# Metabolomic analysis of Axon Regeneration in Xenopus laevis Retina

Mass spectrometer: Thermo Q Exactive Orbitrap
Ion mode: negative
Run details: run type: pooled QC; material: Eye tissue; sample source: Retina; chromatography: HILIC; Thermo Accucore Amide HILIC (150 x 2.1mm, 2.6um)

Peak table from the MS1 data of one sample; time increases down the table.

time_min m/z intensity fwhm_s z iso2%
0.50 265.951 1.2e4 8 - -
0.50 181.899 1.2e4 6 - -
0.50 297.153 1.2e4 5 - -
0.50 174.864 1.1e4 10 - -
0.50 185.865 1.1e4 9 - -
0.50 104.953 8.2e3 6 - -
0.50 316.801 7.9e3 12 - -
0.50 333.938 7.9e3 7 - -
0.50 215.868 7.8e3 7 - -
0.50 169.873 7.5e3 9 - -
0.50 194.924 7.3e3 8 - -
0.50 174.955 7.3e3 6 - -
0.50 199.886 7.2e3 7 - -
0.50 338.859 7.1e3 7 - -
0.50 498.784 7.1e3 6 - -
0.50 159.878 6.6e3 14 - -
0.50 206.921 6.4e3 13 - -
0.50 135.912 6.4e3 9 - -
0.50 199.006 6.3e3 7 - -
0.50 452.923 5.7e3 13 - -
0.50 178.903 5.5e3 13 - -
0.50 183.848 5.4e3 5 - -
0.50 141.867 5.3e3 8 - -
0.50 217.865 5.3e3 8 - -
0.50 166.907 5.2e3 21 - -
0.50 326.188 5.1e3 13 - -
0.50 118.930 5.1e3 9 - -
0.50 306.772 5.1e3 14 - -
0.50 218.088 4.7e3 21 - -
0.50 247.890 4.6e3 8 - -
0.50 182.899 4.1e3 19 - -
0.50 315.804 3.7e3 17 - -
0.52 518.074 4.5e3 8 - -
0.54 82.971 7.0e4 5 - -
0.54 68.994 4.0e4 17 - -
0.54 134.861 3.5e4 7 - -
0.54 187.894 2.5e4 17 - -
0.54 112.982 1.6e4 9 - -
0.54 248.887 1.3e4 6 - -
0.54 236.080 5.4e3 29 - -
0.54 132.850 5.0e3 27 - -
0.54 318.798 4.5e3 12 - -
0.54 132.875 4.3e3 7 - -
0.54 321.976 4.3e3 8 - -
0.55 107.993 6.2e4 8 - -
0.55 158.870 6.0e4 8 - -
0.55 316.726 5.5e4 6 - -
0.55 231.829 2.7e4 25 - -
0.55 91.004 2.3e4 7 - -
0.55 148.906 1.8e4 12 - -
0.55 214.832 1.8e4 15 - -
0.55 318.724 1.4e4 5 - -
0.55 250.800 1.2e4 24 - -
0.55 221.794 1.1e4 21 - -
0.55 221.796 1.0e4 4 - -
0.55 189.892 8.2e3 13 - -
0.57 337.736 7.8e3 16 - -
0.57 172.093 6.1e3 6 - -
0.57 134.822 5.6e3 12 - -
0.57 132.826 5.2e3 12 - -
0.57 310.962 4.7e3 17 - -
0.57 132.873 3.8e3 14 - -
0.59 167.900 1.4e4 9 - -
0.59 199.921 5.5e3 28 - -
0.61 144.991 4.4e4 13 - -
0.61 224.999 4.3e3 16 - -
0.62 173.084 5.4e4 7 - -
0.62 172.091 3.5e4 18 - -
0.62 172.083 3.4e4 17 - -
0.62 121.912 3.3e4 10 - -
0.62 172.084 2.5e4 15 - -
0.62 345.183 2.5e4 20 1 -
0.62 215.138 1.7e4 23 - -
0.62 172.092 1.3e4 20 - -
0.62 172.065 7.5e3 6 - -
0.62 172.110 6.6e3 7 - -
0.62 134.849 5.9e3 20 - -
0.62 130.991 5.8e3 19 - -
0.62 179.879 5.4e3 19 - -
0.62 161.884 5.0e3 12 - -
0.62 242.989 3.9e3 18 - -
0.62 114.935 3.8e3 9 - -
0.64 105.959 3.7e4 17 - -
0.64 156.056 1.7e4 9 - -
0.64 201.122 1.3e4 15 - -
0.64 218.988 5.6e3 13 - -
0.64 196.811 4.1e3 7 - -
0.64 134.880 4.0e3 7 - -
0.66 223.792 1.2e4 8 - -
0.66 158.875 5.6e3 16 - -
0.66 789.433 5.2e3 23 - -
0.66 134.870 4.9e3 14 - -
0.66 601.029 4.4e3 13 - -
0.66 172.027 3.9e3 16 - -
0.66 288.088 3.9e3 7 - -
0.66 134.874 3.7e3 13 - -
0.67 212.834 1.8e4 8 - -
0.67 162.865 7.9e3 7 - -
0.67 87.716 3.7e3 13 - -
0.69 142.896 8.5e4 6 - -
0.69 112.982 8.3e3 12 - -
0.69 401.664 6.7e3 3 - -
0.69 221.805 5.1e3 9 - -
0.69 403.662 5.1e3 8 - -
0.71 267.144 4.1e3 6 - -
0.73 193.815 2.0e4 6 - -
0.73 309.174 7.2e3 5 - -
0.74 164.004 4.7e4 4 - -
0.74 135.970 2.6e4 5 - -
0.74 148.905 1.7e4 5 - -
0.74 224.971 7.2e3 3 - -
0.74 172.093 7.1e3 5 - -
0.74 179.879 7.0e3 3 - -
0.74 157.875 4.2e3 9 - -
0.74 87.717 3.8e3 21 - -
0.78 129.975 3.7e4 4 - -
0.78 91.004 1.7e4 5 - -
0.78 102.956 1.3e4 5 - -
0.78 265.951 4.7e3 14 - -
0.80 289.743 5.2e3 9 - -
0.81 164.004 4.2e4 5 - -
0.81 193.815 2.9e4 5 - -
0.81 134.868 8.9e3 8 - -
0.81 340.236 8.4e3 9 - -
0.81 249.807 3.9e3 6 - -
0.85 196.811 1.5e4 10 - -
0.85 271.809 4.4e3 5 - -
0.87 180.972 6.1e4 8 - -
0.87 129.975 3.8e4 6 - -
0.87 137.008 3.6e4 6 - -
0.87 146.938 3.2e4 4 - -
0.87 146.965 2.1e4 6 - -
0.87 267.813 1.9e4 8 - -
0.87 269.811 1.6e4 7 - -
0.87 192.928 1.4e4 6 - -
0.87 139.006 1.3e4 27 - -
0.87 238.756 7.1e3 8 - -
0.87 162.834 5.8e3 6 - -
0.87 161.884 5.1e3 6 - -
0.87 181.881 4.9e3 4 - -
0.88 158.846 7.4e4 5 - -
0.88 193.815 5.9e4 8 - -
0.88 257.768 5.3e4 9 - -
0.88 180.899 4.7e4 7 - -
0.88 189.931 4.3e4 7 - -
0.88 236.759 2.9e4 8 - -
0.88 128.958 2.8e4 6 - -
0.88 191.854 2.6e4 8 - -
0.88 105.959 2.4e4 8 - -
0.88 158.978 2.3e4 8 - -
0.88 316.948 1.7e4 5 - -
0.88 182.896 1.6e4 8 - -
0.88 438.243 1.4e4 12 1 -
0.88 259.766 1.3e4 8 - -
0.88 278.777 1.2e4 6 - -
0.88 276.779 1.2e4 6 - -
0.88 123.910 1.1e4 5 - -
0.88 326.830 8.6e3 8 - -
0.88 325.833 6.7e3 8 - -
0.88 327.180 4.6e3 25 - -
0.88 280.774 4.0e3 6 - -
0.90 187.041 7.9e4 5 - -
0.90 135.970 3.7e4 5 - -
0.90 339.200 3.1e4 27 1 -
0.90 339.233 2.5e4 10 - -
0.90 211.018 2.5e4 21 - -
0.90 132.869 2.4e4 6 - -
0.90 182.874 2.2e4 5 - -
0.90 137.008 2.0e4 3 - -
0.90 138.004 1.9e4 13 - -
0.90 308.917 1.9e4 8 - -
0.90 326.188 1.9e4 24 - -
0.90 498.280 1.7e4 8 1 -
0.90 156.995 1.7e4 27 - -
0.90 186.045 1.7e4 21 - -
0.90 215.073 1.6e4 8 - -
0.90 484.264 1.3e4 9 1 -
0.90 310.915 1.3e4 7 - -
0.90 293.179 1.2e4 8 - -
0.90 180.811 1.0e4 8 - -
0.90 155.870 9.5e3 5 - -
0.90 179.879 9.4e3 6 - -
0.90 201.057 7.9e3 8 - -
0.90 192.954 7.9e3 8 - -
0.90 355.230 7.7e3 14 - -
0.90 199.823 7.3e3 7 - -
0.90 271.136 6.7e3 7 - -
0.90 512.295 6.5e3 5 1 -
0.90 181.877 5.8e3 5 - -
0.90 132.863 5.6e3 6 - -
0.90 274.962 5.3e3 26 - -
0.90 149.010 4.8e3 25 - -
0.90 223.878 4.7e3 12 - -
0.90 317.801 4.6e3 17 - -
0.90 104.953 4.1e3 6 - -
0.90 214.076 4.0e3 7 - -
0.92 353.200 5.3e3 6 - -
0.95 315.804 5.6e3 24 - -
0.97 362.237 9.6e3 4 - -
1.01 187.041 6.6e4 16 - -
1.01 188.986 9.1e3 24 - -
1.02 105.959 2.3e4 7 - -
1.04 82.971 5.6e4 8 - -
1.04 107.993 5.0e4 4 - -
1.04 160.845 5.8e3 10 - -
1.06 148.951 7.3e3 9 - -
1.08 122.975 9.6e3 21 - -
1.08 124.954 8.1e3 22 - -
1.08 118.013 5.2e3 6 - -
1.08 470.248 4.1e3 26 - -
1.09 160.842 7.6e4 17 - -
1.09 191.000 6.9e4 21 1 -
1.09 226.978 6.0e4 6 - -
1.09 311.169 5.8e4 27 - -
1.09 135.970 5.3e4 13 - -
1.09 183.848 4.9e4 14 - -
1.09 206.012 4.1e4 20 - -
1.09 247.810 3.9e4 27 - -
1.09 297.153 3.5e4 24 - -
1.09 228.798 3.4e4 9 - -
1.09 105.959 3.2e4 4 - -
1.09 185.845 3.0e4 7 - -
1.09 190.957 2.3e4 29 1 -
1.09 190.003 2.1e4 20 - -
1.09 128.877 2.0e4 12 - -
1.09 182.996 1.6e4 21 - -
1.09 249.808 1.5e4 21 - -
1.09 258.916 1.5e4 18 - -
1.09 168.875 1.4e4 10 - -
1.09 82.953 1.4e4 9 - -
1.09 171.870 1.2e4 16 - -
1.09 168.835 1.2e4 14 - -
1.09 87.002 1.1e4 14 - -
1.09 162.834 1.0e4 16 - -
1.09 316.801 1.0e4 9 - -
1.09 336.859 9.0e3 9 - -
1.09 193.876 8.5e3 17 - -
1.09 316.739 8.2e3 16 - -
1.09 437.221 6.0e3 22 - -
1.09 324.700 5.9e3 24 - -
1.09 318.737 5.3e3 9 - -
1.09 318.798 5.3e3 24 - -
1.09 308.769 5.2e3 24 - -
1.09 133.991 4.6e3 7 - -
1.09 150.002 4.2e3 34 - -
1.09 187.842 3.9e3 7 - -
1.09 328.827 3.6e3 16 - -
1.11 322.702 3.7e3 24 - -
1.13 248.960 6.6e4 5 1 -
1.13 129.975 6.3e4 5 - -
1.13 196.811 5.3e4 12 1 110
1.13 189.931 5.3e4 7 - -
1.13 158.978 5.1e4 4 - -
1.13 255.822 4.4e4 14 - -
1.13 257.819 4.3e4 14 - -
1.13 126.880 4.2e4 13 - -
1.13 128.958 3.9e4 5 - -
1.13 146.965 3.2e4 5 - -
1.13 316.948 2.7e4 4 - -
1.13 159.844 2.3e4 10 - -
1.13 169.873 1.7e4 10 - -
1.13 126.904 1.6e4 6 - -
1.13 342.119 1.5e4 15 - -
1.13 203.844 1.3e4 12 - -
1.13 384.935 1.3e4 5 - -
1.13 332.091 1.2e4 12 - -
1.13 196.946 1.2e4 22 - -
1.13 264.934 1.2e4 6 - -
1.13 163.846 1.1e4 4 - -
1.13 161.849 1.0e4 5 - -
1.13 157.862 1.0e4 7 - -
1.13 181.899 9.2e3 7 - -
1.13 215.868 9.1e3 22 - -
1.13 228.846 7.6e3 6 - -
1.13 332.922 7.4e3 19 - -
1.13 226.966 6.9e3 12 - -
1.13 148.951 6.3e3 9 - -
1.13 306.772 6.0e3 16 - -
1.13 199.799 5.9e3 10 - -
1.13 204.791 5.7e3 7 - -
1.13 206.789 5.7e3 14 - -
1.13 125.872 5.6e3 16 - -
1.13 298.740 5.6e3 25 - -
1.13 327.233 5.5e3 4 - -
1.13 224.971 5.5e3 13 - -
1.13 452.923 5.5e3 7 - -
1.13 230.843 5.5e3 9 - -
1.13 287.747 5.5e3 6 - -
1.13 179.841 5.0e3 17 - -
1.13 172.831 4.5e3 12 - -
1.13 118.930 4.2e3 16 - -
1.13 333.938 4.1e3 13 - -
1.13 159.859 4.1e3 7 - -
1.13 197.800 3.9e3 8 - -
1.13 245.947 3.7e3 19 - -
1.15 105.959 2.7e4 5 - -
1.15 488.075 1.2e4 13 1 92
1.15 312.172 1.1e4 26 - -
1.15 423.223 1.0e4 35 - -
1.15 207.012 6.5e3 16 - -
1.15 177.844 5.1e3 12 - -
1.15 289.744 4.6e3 9 - -
1.15 296.744 4.4e3 9 - -
1.15 208.786 4.4e3 12 - -
1.16 68.994 6.7e4 9 - -
1.16 226.978 5.3e4 12 - -
1.16 388.253 1.0e4 13 - -
1.16 434.237 7.6e3 17 - -
1.16 423.233 6.5e3 6 - -
1.16 360.221 6.4e3 18 - -
1.16 244.028 5.5e3 14 - -
1.16 298.156 5.1e3 26 - -
1.18 212.884 1.1e4 6 - -
1.18 362.237 9.7e3 16 - -
1.18 288.088 6.0e3 13 - -
1.20 132.868 4.5e4 4 - -
1.20 132.870 1.2e4 10 - -
1.20 789.452 4.7e3 21 - -
1.22 189.931 5.5e4 6 - -
1.22 180.899 5.4e4 5 - -
1.22 135.970 4.1e4 6 - -
1.22 82.953 3.0e4 3 - -
1.22 138.004 2.8e4 7 - -
1.22 102.956 2.7e4 4 - -
1.22 185.845 2.3e4 6 - -
1.22 179.902 2.0e4 5 - -
1.22 259.816 1.7e4 13 - -
1.22 192.928 1.4e4 10 - -
1.22 238.858 1.3e4 14 - -
1.22 170.943 1.1e4 8 - -
1.22 84.950 9.9e3 6 - -
1.22 335.862 9.0e3 8 - -
1.22 217.865 8.6e3 20 - -
1.22 104.953 8.5e3 8 - -
1.22 248.887 8.4e3 4 - -
1.22 240.855 7.8e3 20 - -
1.22 257.919 7.7e3 15 - -
1.22 211.830 7.4e3 9 - -
1.22 115.002 6.8e3 7 - -
1.22 197.814 6.2e3 6 - -
1.22 87.715 5.1e3 5 - -
1.22 174.955 4.3e3 14 - -
1.22 206.840 4.1e3 18 - -
1.22 410.237 3.9e3 15 - -
1.23 309.101 1.6e4 40 - -
1.23 159.866 1.1e4 15 - -
1.23 199.823 6.7e3 18 - -
1.23 155.870 6.1e3 6 - -
1.23 87.716 4.5e3 35 - -
1.25 197.889 3.4e4 5 - -
1.25 110.975 1.9e4 18 - -
1.25 238.931 6.7e3 15 - -
1.25 212.882 6.4e3 18 - -
1.25 100.904 5.1e3 19 - -
1.25 235.888 4.1e3 23 - -
1.25 435.206 3.8e3 8 - -
1.27 210.884 1.9e4 20 - -
1.27 288.088 9.8e3 7 - -
1.27 233.890 8.5e3 18 - -
1.27 148.952 6.3e3 6 - -
1.27 112.972 6.2e3 8 - -
1.27 132.871 4.8e3 17 - -
1.29 317.732 7.1e3 19 - -
1.29 423.233 6.4e3 39 - -
1.30 185.865 7.4e4 7 - -
1.30 123.901 6.4e4 7 - -
1.30 257.768 4.8e4 14 - -
1.30 314.729 1.9e4 10 - -
1.30 313.736 1.5e4 16 - -
1.30 189.864 9.0e3 6 - -
1.30 265.750 8.2e3 5 - -
1.30 278.777 6.4e3 13 - -
1.30 214.872 5.1e3 8 - -
1.30 345.708 4.5e3 14 - -
1.30 199.006 3.8e3 18 - -
1.30 160.994 3.8e3 8 - -
1.32 255.770 7.9e4 13 - -
1.32 253.773 6.7e4 16 - -
1.32 312.731 2.5e4 9 - -
1.32 250.800 1.1e4 9 - -
1.32 259.766 1.1e4 17 - -
1.32 276.779 6.8e3 16 - -
1.34 269.811 7.9e3 15 - -
1.34 112.987 5.9e3 18 - -
1.34 200.871 5.3e3 35 - -
1.37 196.811 3.1e4 8 - -
1.37 105.959 2.3e4 10 - -
1.37 315.734 1.6e4 24 - -
1.37 155.877 7.6e3 5 - -
1.37 718.348 5.5e3 28 - -
1.39 185.865 8.0e4 16 - -
1.39 224.908 7.6e4 16 - -
1.39 197.889 7.4e4 16 - -
1.39 213.883 7.0e4 20 1 107
1.39 207.918 6.1e4 6 - -
1.39 248.960 5.9e4 5 - -
1.39 213.916 4.7e4 4 - -
1.39 159.878 4.5e4 5 - -
1.39 128.958 3.8e4 4 - -
1.39 158.978 3.8e4 4 - -
